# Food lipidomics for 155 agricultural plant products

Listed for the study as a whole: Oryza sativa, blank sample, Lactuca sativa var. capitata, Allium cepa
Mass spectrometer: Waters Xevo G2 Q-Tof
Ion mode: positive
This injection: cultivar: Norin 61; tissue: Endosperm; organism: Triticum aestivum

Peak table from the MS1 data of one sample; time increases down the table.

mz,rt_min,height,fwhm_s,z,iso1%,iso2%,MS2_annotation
780.551,4.24,5.5e3,8,-,-,-,
812.587,4.24,1.9e3,12,-,-,-,
960.658,4.27,9.5e4,6,1,59,-,
965.613,4.27,9.5e3,6,-,-,-,
416.366,4.27,4.3e3,8,-,-,-,
784.582,4.30,8.0e5,8,1,49,14,C44H82NO8P [M+H]+
716.521,4.30,5.9e4,6,1,45,15,PE 34:2; C39H74NO8P [M+H]+
746.567,4.30,7.8e3,14,-,-,-,
806.563,4.30,3.6e3,8,-,-,-,
788.579,4.30,3.1e3,21,-,-,-,
796.591,4.34,6.4e5,8,1,49,15,
801.545,4.34,1.5e4,10,1,47,-,
706.536,4.37,1.7e4,8,-,-,-,
743.539,4.37,9.8e3,6,-,-,-,
810.605,4.37,8.2e3,8,-,-,-,
413.379,4.41,4.3e4,8,-,-,-,
734.568,4.41,4.0e4,6,1,46,-,
936.662,4.44,5.2e4,8,-,-,-,
732.554,4.44,1.9e4,12,-,-,-,
760.584,4.50,3.8e5,7,1,48,14,PC 34:1; C42H82NO8P [M+H]+
430.379,4.50,1.4e4,7,-,-,-,
429.373,4.50,9.0e3,5,-,-,-,
772.593,4.53,1.1e5,7,1,50,14,
777.548,4.53,1.5e4,7,1,50,-,
793.522,4.53,3.8e3,9,-,-,-,
962.677,4.56,2.4e4,8,1,53,18,
968.633,4.56,3.7e3,8,-,-,-,
814.630,4.56,1.9e3,18,-,-,-,
228.194,4.56,1.8e3,20,-,-,-,
786.600,4.59,1.6e5,7,1,50,15,PC 36:2; C44H84NO8P [M+H]+
718.538,4.59,8.7e3,6,-,-,-,
798.608,4.63,1.7e5,8,1,51,15,
803.563,4.63,2.2e4,9,1,47,-,
781.577,4.63,1.9e3,6,-,-,-,
792.585,4.66,2.2e3,8,-,-,-,
812.616,4.69,1.5e4,8,1,49,-,PC 38:3; C46H86NO8P [M+H]+
738.621,4.69,2.1e3,6,-,-,-,
586.520,4.72,6.1e4,6,1,42,-,C38H68NO3+
653.455,4.75,3.6e3,8,1,52,-,
392.288,4.76,2.7e3,35,-,-,-,
632.524,4.78,6.0e4,11,1,43,11,DG 36:5; C39H66O5 [M+NH4]+
582.507,4.78,2.6e3,8,-,-,-,
673.553,4.80,2.5e3,9,-,-,-,
759.569,4.80,1.8e3,8,-,-,-,
772.628,4.82,6.6e4,6,1,50,33,C44H86NO9+
794.610,4.82,1.3e4,7,-,-,-,
810.586,4.82,3.0e3,8,1,41,-,
561.489,4.82,2.8e3,6,-,-,-,
537.534,4.85,2.1e4,6,1,43,-,
779.563,4.85,3.7e3,5,1,61,-,
762.598,4.86,3.8e3,6,-,-,-,
227.128,4.86,2.8e3,85,-,-,-,
964.689,4.89,2.1e3,5,1,39,-,
805.579,4.90,5.6e3,8,1,54,-,
228.196,4.90,2.6e3,33,-,-,-,
169.086,4.90,2.2e3,22,-,-,-,
800.623,4.91,1.2e4,8,1,46,-,
608.524,4.94,4.0e4,6,1,45,-,
562.518,4.94,3.1e4,5,1,42,9,
788.612,4.94,1.1e4,7,1,56,14,PC 36:1; C44H86NO8P [M+H]+
613.479,4.94,6.2e3,5,1,44,-,
629.452,4.94,3.1e3,5,-,-,-,
620.572,4.94,3.0e3,5,-,-,-,
279.232,4.96,1.8e3,9,-,-,-,
655.466,5.01,1.2e4,11,1,48,16,
842.670,5.01,7.3e3,11,1,52,-,
814.627,5.01,3.2e3,12,1,63,-,
634.539,5.04,3.7e5,10,1,43,11,
588.534,5.04,1.7e4,7,-,-,-,
648.552,5.04,5.6e3,8,1,55,-,
786.632,5.04,2.5e3,8,-,-,-,
750.621,5.04,2.0e3,10,-,-,-,
639.494,5.08,2.9e4,11,1,38,8,
617.513,5.08,1.8e4,7,1,42,-,
599.502,5.08,1.7e4,7,1,44,8,
675.566,5.08,1.2e4,10,1,54,15,
662.570,5.08,4.8e3,11,1,36,-,
383.366,5.11,3.0e3,10,-,-,-,
392.283,5.14,2.8e3,22,-,-,-,
147.932,5.15,2.4e3,130,-,-,-,
798.642,5.15,2.0e3,4,1,50,-,
584.522,5.15,2.3e3,3,-,-,-,
824.658,5.16,2.9e3,6,1,39,-,
279.157,5.17,2.4e3,30,-,-,-,
622.547,5.17,1.8e3,5,-,-,-,
615.494,5.23,2.9e4,10,1,41,7,
680.478,5.23,1.7e4,7,1,40,11,C42H67NO4P+
663.453,5.23,1.5e4,9,1,51,-,
631.468,5.23,1.4e4,10,1,36,11,
579.438,5.23,1.4e4,8,1,49,-,
313.273,5.23,6.7e3,8,1,29,-,
337.274,5.23,3.6e3,10,-,-,-,
721.502,5.23,3.1e3,7,1,59,-,
681.581,5.23,2.1e3,8,-,-,-,
610.539,5.27,4.9e5,8,1,40,10,DG 34:2; C37H68O5 [M+NH4]+
651.567,5.27,1.1e4,11,1,53,-,C39H75N2O5+
593.511,5.27,6.7e3,9,-,-,-,
624.554,5.27,4.8e3,10,1,46,-,
726.619,5.27,2.1e3,10,-,-,-,
575.503,5.33,3.4e4,7,1,35,7,
946.766,5.33,2.2e3,10,-,-,-,
636.554,5.36,1.3e5,9,1,45,13,DG 36:3; C39H70O5 [M+NH4]+
657.484,5.39,5.6e3,9,1,48,-,
677.583,5.39,4.3e3,8,1,64,-,
650.566,5.39,2.6e3,9,-,-,-,
641.510,5.40,1.4e4,10,1,46,-,
601.517,5.40,1.3e4,6,1,38,-,
619.525,5.40,4.1e3,7,-,-,-,
664.583,5.40,3.1e3,8,1,42,-,
636.479,5.40,2.1e3,10,-,-,-,
1017.757,5.43,1.5e4,5,-,-,-,
1000.732,5.43,6.3e3,7,1,73,-,
195.066,5.43,6.1e3,8,1,16,-,
1019.765,5.43,4.1e3,7,-,-,-,
1022.712,5.43,3.2e3,8,-,-,-,
593.453,5.45,1.2e4,8,1,44,-,
844.683,5.45,4.2e3,6,-,-,-,
279.160,5.45,2.1e3,28,-,-,-,
607.469,5.48,2.0e3,8,-,-,-,
586.539,5.49,2.3e4,10,1,39,9,DG 32:0; C35H68O5 [M+NH4]+
190.958,5.49,2.0e3,76,-,-,-,
591.496,5.50,5.3e3,9,1,41,-,
624.555,5.50,5.0e3,8,-,-,-,
788.644,5.51,2.7e3,7,1,23,21,
662.572,5.51,1.8e3,11,-,-,-,
551.504,5.56,1.0e4,5,1,31,10,
617.511,5.58,1.1e4,6,1,35,-,
633.486,5.58,4.8e3,5,1,34,18,
612.555,5.60,9.2e4,8,1,42,10,DG 34:1; C37H70O5 [M+NH4]+
626.573,5.60,2.9e3,9,1,50,-,
595.529,5.61,2.7e3,8,1,52,-,
427.378,5.61,1.9e3,84,-,-,-,
993.767,5.63,1.4e4,12,1,62,19,
976.732,5.63,8.8e3,9,1,62,14,
653.585,5.63,2.6e3,10,-,-,-,
993.760,5.66,1.3e4,12,1,69,21,
1019.777,5.69,1.6e5,8,1,67,26,
1002.749,5.69,7.9e4,7,1,65,-,
1024.736,5.69,1.3e4,8,1,65,24,
1040.706,5.69,3.7e3,10,1,58,22,
392.288,5.69,2.9e3,79,-,-,-,
638.571,5.75,4.2e4,14,1,46,11,DG 36:2; C39H72O5 [M+NH4]+
679.597,5.75,1.9e3,10,-,-,-,
643.525,5.79,4.2e3,9,1,43,-,
666.595,5.79,2.0e3,7,-,-,-,
643.534,5.80,3.5e3,10,-,-,-,
904.760,5.80,2.6e3,7,1,66,23,
664.587,5.81,7.0e3,9,-,-,-,
1050.764,5.81,5.1e3,6,-,-,-,
603.533,5.82,2.8e3,9,-,-,-,
659.501,5.82,2.3e3,4,-,-,-,
593.597,5.83,5.5e3,5,1,28,-,
1050.776,5.84,5.6e3,8,1,85,-,
279.160,5.84,2.8e3,42,-,-,-,
790.656,5.84,1.8e3,7,1,42,-,
854.683,5.87,4.0e3,6,-,-,-,
1000.735,5.89,1.2e4,8,1,71,25,
1001.735,5.89,6.4e3,11,1,47,-,
1036.803,5.89,3.4e3,11,1,56,-,
995.778,5.91,1.5e5,7,1,65,22,
978.751,5.91,8.5e4,7,1,62,22,C57H105NO9P+
682.630,5.91,3.3e3,6,1,49,-,
1016.706,5.91,3.2e3,7,1,56,-,
1009.792,5.91,2.0e3,11,1,59,25,
981.735,5.91,1.8e3,7,-,-,-,
1024.778,5.92,2.2e3,12,-,-,-,
427.377,5.92,2.0e3,14,-,-,-,
928.760,5.95,5.9e3,10,1,66,-,
1021.792,5.97,7.1e4,7,1,63,22,
1004.765,5.97,3.4e4,7,1,60,22,
1042.718,5.97,2.3e3,8,-,-,-,
227.128,6.01,1.8e3,20,-,-,-,
842.685,6.02,7.0e3,6,1,51,-,
1026.767,6.04,4.1e4,7,1,61,24,
1029.765,6.06,2.1e3,11,-,-,-,
1031.730,6.07,5.3e3,5,1,69,-,
684.647,6.08,7.7e3,5,1,44,11,
614.570,6.08,4.9e3,10,1,39,-,
518.292,6.08,2.0e3,6,-,-,-,
517.296,6.08,8.9e3,6,-,-,-,
954.746,6.08,3.3e3,6,-,-,-,
830.684,6.08,3.0e3,6,1,46,-,
641.590,6.08,2.6e3,9,1,26,-,
519.294,6.09,9.5e3,5,1,27,4,
971.781,6.09,5.5e3,5,1,57,28,
640.587,6.12,4.6e3,10,-,-,-,
1052.788,6.12,2.0e3,9,1,76,-,
930.771,6.13,1.6e4,8,1,64,19,C57H104NO8+
908.735,6.13,1.9e3,6,-,-,-,
935.720,6.14,2.6e3,3,1,81,-,
926.745,6.15,2.3e3,7,-,-,-,
908.723,6.15,1.8e3,7,-,-,-,
856.700,6.17,2.8e4,6,1,64,22,C53H94NO7+
844.684,6.17,1.8e3,9,-,-,-,
997.789,6.19,4.1e4,6,1,61,20,
980.764,6.19,2.1e4,6,1,63,24,
904.756,6.19,3.9e3,9,1,59,-,
861.654,6.19,2.5e3,7,1,55,-,
1046.783,6.19,2.0e3,8,-,-,-,
1072.799,6.21,3.4e3,6,1,77,23,
600.571,6.21,2.8e3,7,1,52,-,
1002.760,6.24,1.2e4,8,-,-,-,
818.682,6.24,1.2e4,6,1,56,-,C50H92NO7+
1004.775,6.26,2.2e3,7,-,-,-,
823.635,6.27,2.2e3,7,1,66,15,
1023.803,6.28,1.1e4,11,1,60,-,
666.599,6.28,2.4e3,5,-,-,-,
1007.775,6.29,3.9e3,8,1,29,-,
427.376,6.29,1.9e3,14,-,-,-,
884.727,6.30,2.0e3,10,-,-,-,
859.714,6.32,2.4e3,5,-,-,-,
668.652,6.32,6.7e3,5,1,50,-,
1028.778,6.33,1.2e4,7,1,66,21,
858.722,6.33,3.4e3,6,-,-,-,
698.659,6.33,2.2e3,5,1,23,-,
1033.767,6.34,2.0e3,5,-,-,-,
251.185,6.35,1.9e3,21,-,-,-,
1022.791,6.37,2.5e3,6,-,-,-,
906.769,6.38,1.1e4,6,1,61,23,
1196.868,6.38,5.0e3,6,1,80,22,
820.699,6.38,2.3e3,6,1,73,-,
832.699,6.40,4.0e4,6,1,56,17,Sitoindoside I; C51H90O7 [M+NH4]+
837.654,6.40,6.3e3,7,1,67,24,
392.287,6.40,3.2e3,33,-,-,-,
902.741,6.40,2.1e3,5,-,-,-,
910.746,6.41,1.1e4,9,1,78,-,C57H100NO7+
1056.796,6.41,2.0e3,7,1,65,28,
1048.797,6.45,1.1e4,7,1,71,-,
932.784,6.45,5.1e3,6,1,56,24,
1053.754,6.45,2.7e3,6,1,87,-,
982.780,6.46,2.2e3,4,-,-,-,
912.756,6.48,7.6e3,9,1,41,17,
999.805,6.48,2.3e3,6,-,-,-,
129.104,6.48,1.9e3,38,-,-,-,
279.158,6.49,2.2e3,2,-,-,-,
954.798,6.49,1.9e3,3,-,-,-,
1074.807,6.49,2.5e3,6,-,-,-,
858.715,6.50,4.5e3,6,1,65,-,
227.129,6.51,2.2e3,29,-,-,-,
183.101,6.52,1.8e3,1,-,-,-,
834.713,6.54,5.5e3,5,1,62,-,
839.673,6.55,2.2e3,4,-,-,-,
188.958,6.56,1.9e3,16,-,-,-,
891.700,6.57,2.5e3,6,1,62,-,
279.158,6.57,2.0e3,4,-,-,-,
886.744,6.58,2.5e4,6,1,63,23,
928.764,6.58,3.1e3,8,1,49,-,
927.773,6.58,2.1e3,10,-,-,-,
1172.873,6.59,2.6e3,5,1,56,24,
1056.801,6.61,9.9e3,6,1,71,-,
908.728,6.61,6.0e3,9,1,77,27,
1062.764,6.61,2.4e3,6,-,-,-,
912.760,6.65,4.4e4,6,1,64,26,C57H102NO7+
1024.797,6.65,5.7e3,6,1,78,32,
917.716,6.65,4.2e3,7,-,-,-,
953.790,6.66,3.1e3,8,1,89,-,
877.725,6.66,2.4e3,4,1,73,-,
1029.753,6.66,1.9e3,5,-,-,-,
1058.817,6.67,6.4e3,6,1,64,26,
918.713,6.67,2.6e3,8,-,-,-,
251.188,6.67,2.0e3,14,-,-,-,
1063.776,6.71,2.1e3,7,-,-,-,
884.731,6.72,8.7e3,5,1,61,-,
1050.812,6.73,3.3e3,6,1,81,-,
228.197,6.75,2.4e3,142,-,-,-,
694.631,6.76,3.1e3,9,-,-,-,
170.129,6.78,3.2e3,71,-,-,-,
279.160,6.79,2.1e3,49,-,-,-,
190.959,6.79,1.9e3,9,-,-,-,
862.744,6.81,5.9e3,6,1,52,-,
1037.758,6.81,4.5e3,5,1,53,-,
1032.802,6.82,1.5e4,6,1,61,-,
893.718,6.84,7.9e3,7,1,56,17,
902.782,6.84,3.4e3,7,1,56,-,
888.763,6.86,1.3e5,7,1,62,23,C55H98O7 [M+NH4]+
929.792,6.86,7.1e3,6,-,-,-,
909.690,6.86,2.7e3,7,-,-,-,
884.736,6.86,2.3e3,6,-,-,-,
871.737,6.86,2.3e3,9,1,46,29,
1004.842,6.86,2.1e3,6,1,58,-,
917.796,6.86,1.9e3,12,-,-,-,
930.792,6.88,6.9e3,7,1,36,9,
1034.813,6.88,5.8e3,9,1,65,19,
1058.818,6.90,5.8e4,6,1,69,25,
910.745,6.90,4.2e4,8,1,63,23,
1063.776,6.90,8.6e3,9,1,76,-,
1079.753,6.90,2.0e3,6,1,70,-,
951.768,6.92,3.9e3,8,1,63,-,
914.779,6.96,1.8e4,7,1,66,27,
919.727,6.96,2.2e3,5,-,-,-,
860.725,6.98,2.6e3,12,-,-,-,
824.740,6.98,2.1e3,10,1,57,-,
886.747,7.01,4.9e4,6,1,57,-,
891.705,7.02,3.8e3,5,1,65,-,
927.772,7.03,3.7e3,9,-,-,-,
1039.776,7.08,1.4e4,9,1,74,25,
1055.747,7.08,3.1e3,7,1,78,-,
869.723,7.08,2.4e3,10,1,66,-,
1034.822,7.10,1.5e5,6,1,67,25,
864.764,7.10,7.6e4,6,1,55,17,TG 50:2;O; C53H98O7 [M+NH4]+
905.796,7.10,5.6e3,6,1,71,-,
890.780,7.15,4.8e4,8,1,61,24,C55H104NO7+
927.777,7.15,3.8e3,7,-,-,-,
1079.870,7.15,3.0e3,10,1,68,-,
932.816,7.15,2.0e3,10,-,-,-,
912.765,7.19,9.7e4,7,1,65,23,C55H103NNaO7+
1060.839,7.19,1.7e4,7,1,64,-,
953.791,7.19,8.5e3,7,1,75,24,
917.726,7.19,4.7e3,7,1,60,-,
933.694,7.19,2.3e3,6,-,-,-,
1063.853,7.19,1.9e3,9,1,40,-,
1065.780,7.24,2.3e3,9,-,-,-,
862.749,7.25,2.3e4,5,1,64,-,
392.287,7.25,3.0e3,62,1,15,-,
826.761,7.25,1.9e3,7,-,-,-,
903.777,7.27,1.9e3,6,1,80,-,
916.795,7.28,6.2e3,11,1,51,27,
427.376,7.28,2.0e3,32,1,24,-,
712.657,7.29,3.5e3,6,1,41,-,
638.591,7.29,1.9e3,6,1,50,-,
1015.775,7.31,5.2e3,6,1,79,18,
722.666,7.31,2.7e3,6,1,41,-,
1010.823,7.33,1.7e4,5,1,67,24,
812.653,7.35,3.7e4,6,1,55,21,
853.677,7.35,3.1e3,8,1,70,17,
942.814,7.35,1.9e3,8,1,69,-,
690.581,7.37,3.4e3,6,1,54,-,
903.510,7.37,1.9e3,7,-,-,-,
1036.839,7.39,3.2e4,5,1,67,21,
1041.791,7.39,7.5e3,6,1,70,33,
888.764,7.41,8.0e4,7,1,59,27,
866.783,7.41,1.0e4,6,1,62,-,C53H104NO7+
929.788,7.41,8.8e3,7,-,-,-,
931.803,7.41,1.9e3,7,-,-,-,
893.719,7.43,5.2e3,7,1,60,-,
909.700,7.43,2.2e3,7,1,65,39,
902.780,7.43,2.1e3,6,1,57,36,
914.780,7.48,5.2e4,6,1,65,22,C57H104NO7+
892.795,7.48,9.0e3,8,1,71,15,
955.806,7.48,4.8e3,5,1,65,27,
1062.851,7.49,8.5e3,7,1,57,28,
919.734,7.49,4.4e3,5,1,51,21,
1067.809,7.51,2.9e3,7,1,74,-,
944.756,7.52,2.2e3,10,1,72,33,
840.708,7.53,2.6e3,6,1,53,-,
918.814,7.55,3.6e3,3,-,-,-,
865.783,7.56,2.7e3,3,-,-,-,
1107.904,7.56,2.0e3,6,1,81,-,
919.808,7.58,2.3e3,3,-,-,-,
940.796,7.59,2.7e3,8,1,48,-,
688.660,7.60,5.7e3,4,1,43,9,
1012.843,7.60,2.3e3,6,1,87,-,
866.723,7.60,3.8e3,5,1,55,16,
614.585,7.60,2.8e3,4,1,39,20,
228.196,7.63,2.1e3,13,-,-,-,
864.764,7.65,1.0e4,6,1,60,-,C53H102NO7+
640.603,7.66,3.3e3,6,1,50,-,
816.707,7.66,2.8e3,6,1,83,-,
913.668,7.67,5.2e3,6,1,64,-,
920.767,7.67,4.3e3,9,1,66,-,
906.754,7.67,4.1e3,4,1,47,27,
892.739,7.68,1.5e5,6,1,63,22,TG 54:8; C57H94O6 [M+NH4]+
897.695,7.68,9.3e3,6,1,71,16,
933.764,7.68,8.9e3,4,1,79,26,
890.779,7.71,2.0e4,6,1,64,-,
666.577,7.71,2.2e3,5,1,64,-,
1038.859,7.72,2.7e3,4,-,-,-,
854.721,7.73,5.4e3,5,1,60,-,
750.695,7.75,2.0e3,7,1,53,-,
880.732,7.77,3.0e3,6,1,74,-,
916.792,7.77,1.2e4,8,1,63,20,C57H106NO7+
1064.868,7.77,1.9e3,5,1,66,-,
842.720,7.79,1.2e4,6,1,59,-,TG 50:5; C53H92O6 [M+NH4]+
942.808,7.86,5.0e3,7,1,68,25,
873.689,7.88,3.3e3,6,1,48,18,
792.704,7.89,2.6e3,9,1,38,-,
868.736,7.90,5.0e4,9,1,63,22,C55H98NO6+
899.707,7.93,1.4e4,11,1,63,20,
915.679,7.93,7.3e3,9,1,59,33,
892.800,7.93,1.9e3,11,-,-,-,
894.751,7.95,1.2e6,6,1,61,19,
935.779,7.95,4.5e4,6,1,76,28,
922.778,7.95,6.4e3,11,1,62,23,
909.771,7.95,5.5e3,9,1,48,-,
964.796,7.95,4.9e3,9,1,76,-,
908.766,7.95,4.9e3,9,-,-,-,
1011.839,7.95,3.5e3,8,1,28,-,
950.795,7.95,2.3e3,6,1,47,33,
1024.842,7.98,1.9e3,9,-,-,-,
856.737,8.01,2.9e4,8,1,61,23,TG 51:5; C54H94O6 [M+NH4]+
882.752,8.03,1.6e4,7,-,-,-,C56H100NO6+
861.696,8.03,2.0e3,6,-,-,-,
188.959,8.03,1.8e3,39,-,-,-,
780.703,8.03,1.8e3,12,1,51,-,
818.722,8.06,2.9e3,8,1,64,-,
844.737,8.08,5.6e4,7,1,60,19,TG 50:4; C53H94O6 [M+NH4]+
885.767,8.08,4.9e3,5,1,63,-,
849.682,8.08,4.5e3,7,-,-,-,
918.810,8.08,2.0e3,12,1,71,38,
865.665,8.08,2.0e3,6,-,-,-,
